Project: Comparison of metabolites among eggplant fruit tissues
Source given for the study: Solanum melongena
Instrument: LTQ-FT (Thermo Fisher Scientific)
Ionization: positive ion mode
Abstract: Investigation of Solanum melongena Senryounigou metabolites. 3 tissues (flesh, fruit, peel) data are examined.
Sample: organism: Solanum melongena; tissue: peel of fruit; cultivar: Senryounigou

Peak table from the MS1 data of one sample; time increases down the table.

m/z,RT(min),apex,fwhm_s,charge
811.419,25.23,7.3e3,619,-
235.180,25.40,1.3e4,61,1
784.475,25.44,7.6e3,13,1
235.180,25.70,1.3e4,46,-
778.428,25.82,5.5e3,15,1
575.370,25.82,5.2e3,15,1
314.139,25.95,5.3e3,10,-
380.032,26.03,8.9e3,56,-
235.180,26.25,1.4e4,29,1
796.475,26.34,1.0e4,46,-
797.479,26.51,4.7e3,46,-
600.294,26.63,2.8e4,10,-
969.469,26.71,9.3e3,10,1
782.460,26.89,5.0e3,23,1
794.459,26.93,1.2e4,25,1
380.032,26.97,8.8e3,39,-
798.491,27.14,6.1e3,27,-
235.180,27.30,1.5e4,69,-
680.328,27.30,5.2e3,14,1
663.301,27.30,4.6e3,14,1
602.310,27.42,5.1e3,9,-
235.181,27.46,1.3e4,9,-
796.475,27.54,1.5e4,33,1
497.343,27.66,1.3e4,81,-
602.311,27.74,1.6e4,12,1
496.339,27.77,1.6e4,89,-
235.180,27.85,1.5e4,31,-
482.324,27.93,4.5e3,109,-
610.284,28.01,8.0e3,491,-
665.317,28.25,1.1e4,17,1
682.344,28.25,5.9e3,15,-
235.180,28.37,1.5e4,24,-
784.475,28.41,6.7e3,22,1
810.917,28.58,1.5e4,845,-
235.180,28.58,1.4e4,38,-
380.032,28.66,9.5e3,116,-
524.372,28.96,1.8e4,142,1
625.276,29.05,4.7e3,526,1
796.475,29.09,7.5e3,54,1
235.180,29.57,1.4e4,47,-
577.374,29.57,7.1e3,13,-
235.180,30.00,1.5e4,26,-
550.314,30.00,5.7e3,13,1
679.333,30.13,1.3e4,19,1
235.181,30.13,1.2e4,11,-
696.359,30.13,8.1e3,19,1
380.032,30.67,9.2e3,79,-
235.180,30.97,1.4e4,24,1
380.032,31.15,8.4e3,29,-
235.180,31.23,1.4e4,42,1
680.328,31.37,5.3e3,26,1
663.301,31.37,5.0e3,29,1
235.181,31.41,1.3e4,11,1
552.330,31.50,6.6e3,10,-
269.069,31.54,4.8e3,17,-
269.080,31.61,8.9e4,9,-
269.086,31.61,1.2e4,14,1
644.116,31.61,4.4e3,14,1
537.154,31.65,6.7e4,10,1
270.084,31.65,3.1e4,14,1
269.077,31.65,2.2e4,12,1
269.084,31.65,2.0e4,14,1
877.355,31.65,1.8e4,19,1
269.073,31.65,1.5e4,14,1
537.135,31.65,1.1e4,10,1
646.110,31.65,1.1e4,19,1
537.166,31.65,8.5e3,12,1
134.539,31.65,7.1e3,8,-
270.087,31.65,5.8e3,12,-
644.112,31.65,5.0e3,19,1
584.359,31.68,8.9e4,10,1
269.075,31.68,2.1e4,14,1
584.371,31.68,1.3e4,8,-
316.278,31.68,6.2e3,10,-
316.291,31.68,4.3e3,10,-
316.284,31.71,2.6e4,10,1
269.071,31.71,1.4e4,12,1
134.539,31.71,7.0e3,10,-
316.288,31.75,7.9e3,12,1
552.330,31.98,4.4e3,13,-
680.328,32.07,6.2e3,40,1
235.180,32.12,1.5e4,31,-
663.301,32.16,4.8e3,34,-
380.032,32.29,8.5e3,171,-
235.180,32.82,1.5e4,58,1
665.317,32.82,1.2e4,31,1
318.300,33.04,1.4e4,12,1
235.181,33.60,1.3e4,10,-
266.232,33.69,4.7e3,11,-
694.401,33.73,5.4e4,13,1
677.374,33.73,5.2e4,13,1
659.364,33.73,2.7e4,13,1
497.311,33.73,1.6e4,13,-
677.344,33.73,9.2e3,13,1
515.322,33.73,7.2e3,13,-
694.369,33.73,7.2e3,13,1
249.206,33.78,4.4e3,21,-
1102.702,33.91,8.9e3,864,-
235.180,33.95,1.5e4,53,1
665.317,33.95,1.2e4,32,1
